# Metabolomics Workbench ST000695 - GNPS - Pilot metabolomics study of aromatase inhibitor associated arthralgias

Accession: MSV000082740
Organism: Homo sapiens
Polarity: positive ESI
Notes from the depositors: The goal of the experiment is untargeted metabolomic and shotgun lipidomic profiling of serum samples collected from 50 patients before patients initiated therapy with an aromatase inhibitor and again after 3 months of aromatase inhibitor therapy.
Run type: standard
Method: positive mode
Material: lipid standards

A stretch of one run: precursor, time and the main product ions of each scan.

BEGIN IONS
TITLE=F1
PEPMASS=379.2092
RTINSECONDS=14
59.0587 3
76.0360 3
95.0781 3
98.9691 4
101.0561 2
109.0952 3
121.0937 4
133.0910 2
149.0140 26
154.9232 7
172.9322 10
195.0242 3
196.9319 9
214.9413 100
215.1661 3
232.9494 10
233.1748 7
249.0630 3
251.1852 21
256.9488 23
256.9845 14
257.9459 7
258.9446 53
274.9534 2
274.9898 7
276.9521 12
277.9261 2
280.2119 4
308.2023 17
318.9475 4
318.9756 4
318.9987 8
326.2148 69
344.2274 17
362.2330 72
END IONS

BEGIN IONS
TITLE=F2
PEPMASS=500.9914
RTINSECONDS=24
104.9922 23
128.9490 12
172.9766 17
186.9944 81
217.0201 7
254.9808 40
255.0637 11
262.9809 8
268.9963 100
336.9735 9
336.9934 4
337.1100 8
337.1540 4
350.9969 8
418.9886 52
433.0021 39
441.0232 2
500.9907 83
END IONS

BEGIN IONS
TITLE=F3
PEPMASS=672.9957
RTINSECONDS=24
262.9805 30
344.9835 100
426.9887 15
508.9929 59
590.9903 12
672.9958 52
END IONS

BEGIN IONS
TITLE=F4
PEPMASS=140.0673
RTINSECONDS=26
54.9920 7
56.9682 4
71.9513 1
96.0811 18
98.9782 17
140.0701 100
END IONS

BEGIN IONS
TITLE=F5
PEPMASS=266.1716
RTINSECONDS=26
57.0381 5
59.0527 7
101.0602 2
115.0751 16
117.0876 1
137.0700 8
139.1142 3
157.1256 3
164.9172 1
166.0829 3
181.0148 1
184.1011 2
231.1568 14
248.1320 2
249.1313 2
249.1569 6
266.1710 100
END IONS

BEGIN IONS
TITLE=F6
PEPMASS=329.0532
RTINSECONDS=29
59.0625 1
95.0878 1
98.9842 9
100.0747 2
107.0871 1
128.9540 3
162.9271 4
173.0717 2
191.0866 3
204.1333 3
224.9682 2
229.1107 1
251.1656 1
262.9861 2
266.1816 2
268.2689 2
269.1244 2
284.1747 3
294.1776 6
312.1670 8
312.1910 8
312.2908 3
312.3419 1
329.0519 100
END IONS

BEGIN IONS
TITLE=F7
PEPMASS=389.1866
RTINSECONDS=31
79.0558 4
93.0679 2
105.0708 34
106.0748 25
107.0773 5
116.9678 24
119.0483 2
121.0632 5
122.0704 4
134.9800 5
195.0358 100
329.0130 5
371.0542 18
372.2469 5
389.1835 42
END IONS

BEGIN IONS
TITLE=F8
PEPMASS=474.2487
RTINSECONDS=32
88.0767 34
88.1117 1
105.0695 3
121.0642 2
147.0644 1
267.1182 1
353.2493 2
387.1815 10
439.3221 8
474.2477 100
END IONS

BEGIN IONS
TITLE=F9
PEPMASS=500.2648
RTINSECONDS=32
59.0531 7
100.1170 2
105.0706 22
113.1070 3
114.0949 19
117.0890 9
117.0968 5
117.1052 2
121.0638 9
129.0576 2
147.0622 5
175.1313 17
233.1732 10
267.1196 14
291.2089 3
320.0489 2
387.1814 100
394.1944 4
409.1698 4
440.1029 3
483.3495 77
500.2622 53
END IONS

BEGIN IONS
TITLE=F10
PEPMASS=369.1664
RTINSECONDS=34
69.0356 2
77.0434 1
79.0639 1
91.0569 1
93.0679 2
101.0617 6
102.0661 3
105.0716 52
116.9723 4
121.0642 2
129.0637 2
131.0876 2
135.1290 1
157.0966 3
167.0830 3
175.1222 3
185.0945 3
195.0377 2
208.8694 2
249.1118 5
309.0007 3
327.0760 3
328.0126 3
352.1697 1
352.2227 4
352.2464 12
369.1703 100
END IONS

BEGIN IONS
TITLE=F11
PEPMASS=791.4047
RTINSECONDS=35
105.0712 9
121.0656 4
267.1222 10
268.1265 5
281.1026 2
369.1694 2
387.1801 100
388.1838 97
404.2066 52
405.2102 54
END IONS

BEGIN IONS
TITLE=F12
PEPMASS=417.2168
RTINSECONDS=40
91.0571 2
105.0685 1
108.0886 2
118.0795 2
119.0855 52
120.0893 36
121.0910 12
133.0669 3
135.0802 4
136.0852 4
137.0875 5
256.9552 1
294.9035 1
297.1264 1
320.2573 5
356.9329 2
371.2445 2
399.2061 5
400.2216 1
400.2524 3
403.2042 1
417.2196 100
END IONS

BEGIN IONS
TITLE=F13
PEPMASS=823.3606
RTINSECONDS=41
409.1612 23
437.1925 100
823.3630 27
END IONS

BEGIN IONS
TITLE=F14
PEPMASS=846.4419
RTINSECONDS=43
119.0862 9
281.1385 5
415.2113 100
432.2374 42
846.4381 21
END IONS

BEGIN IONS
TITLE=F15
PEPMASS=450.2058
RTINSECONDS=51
98.9841 4
105.0712 14
111.0446 3
119.0855 6
120.0789 2
121.0639 2
135.0804 2
155.0700 14
165.0344 1
173.0807 2
194.1198 2
195.0360 4
208.9550 5
217.1078 3
257.1476 2
285.0887 2
320.9169 6
322.9151 4
345.1569 3
345.1727 2
345.9400 2
368.2574 2
389.1880 5
389.9056 2
390.2024 2
405.1464 36
432.8853 19
433.2075 73
433.3025 2
433.3356 4
450.2075 100
END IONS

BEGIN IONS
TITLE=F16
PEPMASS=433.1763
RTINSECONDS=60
59.0601 3
105.0733 12
107.0834 5
116.9642 2
119.0846 99
120.0902 23
121.0704 3
134.0700 3
135.0801 20
136.0824 7
151.8590 4
195.0357 24
222.9178 3
239.0948 8
256.9652 10
271.9453 3
281.1421 5
282.1428 12
319.2818 17
336.3108 13
365.9030 3
373.1745 6
375.8895 7
388.1875 25
405.9417 11
409.8845 3
414.9633 6
415.2134 6
416.2128 100
416.2606 20
419.8608 8
433.1814 95
END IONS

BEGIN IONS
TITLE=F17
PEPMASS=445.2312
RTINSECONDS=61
59.0633 23
89.0585 1
194.1190 1
195.0325 3
230.2404 1
279.9301 1
294.9313 2
296.9915 2
320.9525 2
324.9675 1
325.1743 6
348.3127 2
384.9675 5
385.2213 1
400.2522 5
428.2103 4
428.2351 1
428.3026 5
428.3227 1
445.2368 100
END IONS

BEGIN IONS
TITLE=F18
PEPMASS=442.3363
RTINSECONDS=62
59.0526 12
87.0457 2
100.1121 4
117.0926 14
175.1320 20
230.2512 3
233.1761 17
251.1905 4
263.1217 3
291.2188 2
327.2951 4
382.1810 5
382.1988 3
383.3217 3
397.2028 5
397.2950 2
407.2422 6
407.3138 3
423.9436 2
425.2677 4
425.3073 100
442.3358 89
END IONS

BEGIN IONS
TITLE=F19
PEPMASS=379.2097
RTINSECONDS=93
76.0417 7
98.9727 7
101.0618 8
113.1335 4
133.0990 5
149.0242 36
154.9290 6
172.9443 10
205.1981 4
208.1783 6
214.9540 72
215.1854 13
216.9549 10
232.0761 6
233.1832 7
250.0902 3
251.1999 23
251.2164 9
256.9623 12
256.9813 5
256.9982 6
258.9261 5
258.9453 9
258.9695 16
269.2140 5
275.0105 10
276.9754 7
296.9289 5
308.2200 30
318.9707 4
319.0051 14
326.2309 81
344.2506 23
362.2568 100
362.2816 13
379.2074 33
END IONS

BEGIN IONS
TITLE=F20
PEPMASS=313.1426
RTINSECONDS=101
59.0635 4
65.0405 3
91.0547 88
118.0858 4
119.0887 6
121.0264 2
149.0230 100
151.1123 3
183.1047 3
205.0846 22
239.0703 2
252.8861 4
253.0437 3
277.9335 4
278.8990 2
295.2061 5
296.1883 4
296.2350 8
END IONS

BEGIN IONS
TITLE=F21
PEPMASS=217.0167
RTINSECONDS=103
55.0555 3
55.0654 2
57.9362 3
67.0577 1
72.9587 1
74.9626 3
83.0494 12
85.0666 2
87.0442 1
93.0349 2
98.9745 13
100.9383 1
101.0560 1
111.0445 16
111.0767 2
113.0592 2
115.9632 14
116.9476 5
116.9715 3
127.1124 2
133.9731 16
137.0599 2
143.9690 2
155.0702 30
157.9700 2
157.9771 4
158.0108 6
173.0800 41
173.1044 1
174.9681 3
175.9854 26
178.8010 1
193.9934 3
199.0972 4
202.8390 1
217.0165 100
END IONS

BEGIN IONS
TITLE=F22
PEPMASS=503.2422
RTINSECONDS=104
69.0367 1
77.0419 1
91.0572 1
105.0704 13
119.0527 4
119.0850 22
133.0674 2
133.0822 1
157.0956 1
171.1159 1
221.1385 1
243.0979 2
249.0944 1
249.1116 6
265.1133 1
280.0609 1
293.1060 3
320.9521 2
336.9104 1
338.9652 2
338.9964 2
354.2469 2
369.1541 1
383.1822 4
397.1582 3
404.8379 2
439.3145 2
440.3256 7
443.0006 1
443.2442 2
445.8435 3
486.3420 3
503.2400 100
END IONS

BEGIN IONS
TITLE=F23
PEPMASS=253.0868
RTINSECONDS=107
59.0625 46
88.9351 3
114.9527 3
116.9674 58
134.9762 5
152.9890 3
195.0354 100
236.1706 4
239.9182 4
253.0892 15
END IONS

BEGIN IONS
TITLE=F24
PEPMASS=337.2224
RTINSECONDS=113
59.0625 26
95.0876 3
98.9751 8
151.0943 11
198.9317 4
201.0453 16
214.9511 6
216.9478 33
216.9658 6
234.9251 3
234.9662 6
239.9213 5
256.9605 19
276.9373 10
276.9757 13
277.0230 16
277.0650 5
278.9239 6
279.0965 100
301.8930 5
320.2796 20
320.2949 5
337.2233 23
END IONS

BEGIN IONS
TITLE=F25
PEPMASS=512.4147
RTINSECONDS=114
86.0970 4
87.0999 2
101.0605 4
124.9992 4
133.0858 3
184.0729 100
185.0760 47
186.0770 32
327.2009 10
494.3501 11
510.7134 2
END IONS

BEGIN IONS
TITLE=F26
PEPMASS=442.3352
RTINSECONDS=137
59.0508 12
98.9858 3
117.0906 13
155.0090 10
175.1323 13
233.1761 8
253.2490 3
291.2157 4
327.2896 34
365.1984 4
384.3071 4
407.2549 50
425.2639 9
425.3127 100
442.3363 92
END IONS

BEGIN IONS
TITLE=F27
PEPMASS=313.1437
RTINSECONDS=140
59.0605 5
65.0376 4
91.0555 91
100.1115 2
118.0861 11
119.0878 9
149.0234 100
192.8588 3
205.0852 32
278.2198 3
295.1951 6
295.9163 4
296.2050 10
296.2213 6
END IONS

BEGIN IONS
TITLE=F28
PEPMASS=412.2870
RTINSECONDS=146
59.0526 8
59.0625 4
87.0466 18
100.1137 7
115.0750 7
116.9652 4
117.0907 8
131.0699 4
148.8864 3
149.0227 4
175.1349 13
195.0375 4
196.0412 8
203.1217 2
203.1382 3
208.8713 3
218.0143 3
232.9860 14
250.9951 4
263.1491 2
274.9420 22
279.1834 2
291.9601 6
292.9449 4
292.9998 16
310.9717 17
311.0151 2
311.2982 2
352.0491 3
367.2714 16
367.2994 4
376.3091 3
377.2570 9
395.2665 66
395.2902 5
412.2917 100
END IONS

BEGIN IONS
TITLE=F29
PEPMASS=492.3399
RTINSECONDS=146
86.0979 2
125.0004 1
163.0188 1
251.0455 7
257.1807 1
307.1106 12
363.1718 23
419.2337 17
433.2703 5
457.3365 6
474.1874 1
475.2954 31
490.7690 1
492.3441 100
END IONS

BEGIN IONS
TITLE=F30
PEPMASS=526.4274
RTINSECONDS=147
87.0456 2
89.0620 8
101.0620 1
115.0761 2
117.0931 3
131.0705 1
133.0842 11
177.1147 7
198.0796 2
200.0958 1
221.1356 3
231.1569 2
283.1829 1
326.1874 1
327.2028 42
509.3983 17
526.4317 100
END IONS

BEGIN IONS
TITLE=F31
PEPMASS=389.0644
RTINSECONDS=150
116.9679 24
134.9784 4
195.0353 100
371.0534 20
389.0614 7
END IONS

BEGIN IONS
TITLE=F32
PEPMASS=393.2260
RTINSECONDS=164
59.0650 11
149.0225 100
150.0277 15
195.0341 23
217.0203 7
274.9391 47
279.1548 24
290.9514 12
292.9445 28
310.9707 81
332.9538 48
332.9671 8
340.2227 31
351.9943 9
376.2519 74
393.2225 69
END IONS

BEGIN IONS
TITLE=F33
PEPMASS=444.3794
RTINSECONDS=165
57.0765 4
59.0626 55
89.0617 2
95.0840 1
100.1114 1
121.0642 2
133.0877 6
165.0887 7
199.0709 3
209.1181 3
233.1759 4
279.9700 4
299.1608 7
315.1821 35
323.2178 3
327.2903 3
329.2836 4
347.3173 20
364.3391 6
366.1881 1
384.1938 1
399.2411 14
399.2586 7
409.2614 24
427.2850 1
427.3053 54
427.3516 4
444.3771 100
END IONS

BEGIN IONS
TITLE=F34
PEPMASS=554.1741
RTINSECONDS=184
73.0480 2
207.0324 8
223.0628 25
225.0422 2
266.9991 17
281.0511 21
285.0090 2
297.0805 5
299.0618 3
341.0169 3
355.0691 68
371.1003 100
445.1193 3
519.1355 5
537.1487 8
554.1733 20
END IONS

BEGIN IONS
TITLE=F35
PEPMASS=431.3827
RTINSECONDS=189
59.0629 2
81.0718 1
95.0861 2
116.9685 9
121.1024 1
134.9772 2
163.1483 3
173.1319 6
175.1481 2
181.1569 2
191.1427 2
193.1625 2
195.0352 38
198.1843 2
208.1694 1
209.1522 2
209.1773 2
211.1705 3
226.1796 2
228.1957 14
237.0826 63
244.1889 19
310.9717 4
312.2966 10
414.2559 4
431.3835 100
END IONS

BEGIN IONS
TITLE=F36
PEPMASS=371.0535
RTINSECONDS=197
59.0639 17
87.0430 2
116.9698 29
134.9830 3
195.0351 72
197.8432 3
208.8839 5
232.9864 4
255.2465 2
264.2341 8
268.2657 3
268.9445 13
293.0038 6
310.9740 16
310.9959 30
329.0013 28
371.0515 100
END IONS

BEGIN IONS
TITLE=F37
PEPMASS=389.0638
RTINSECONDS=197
116.9681 26
134.9803 3
195.0359 100
329.0086 2
371.0529 18
389.0630 7
END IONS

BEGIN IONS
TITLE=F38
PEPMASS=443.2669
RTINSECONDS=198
112.9956 2
195.0363 2
309.2101 97
323.2235 4
327.2169 18
383.2451 22
401.2498 4
426.3156 7
443.2662 100
END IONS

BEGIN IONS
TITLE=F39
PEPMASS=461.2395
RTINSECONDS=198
59.0667 4
148.9759 4
176.9687 3
185.0149 3
189.0119 3
195.0376 8
208.9942 34
223.1032 1
267.1257 2
271.2729 2
327.1731 4
327.2905 40
347.3173 10
401.0983 1
401.2233 23
443.2298 29
444.2641 7
461.2403 100
END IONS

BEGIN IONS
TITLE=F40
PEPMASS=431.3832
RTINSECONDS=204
59.0636 3
95.0853 3
111.0868 2
116.9671 15
134.9777 4
147.1179 2
163.1499 6
173.1317 8
175.1442 3
181.1580 4
193.1580 4
195.0352 54
198.1858 2
211.1672 4
227.1676 3
228.1967 17
237.0819 100
244.1890 14
244.2467 6
310.9780 4
312.2973 7
371.1602 4
386.3312 5
396.3484 6
413.1078 3
413.2298 3
414.2697 3
431.3834 100
END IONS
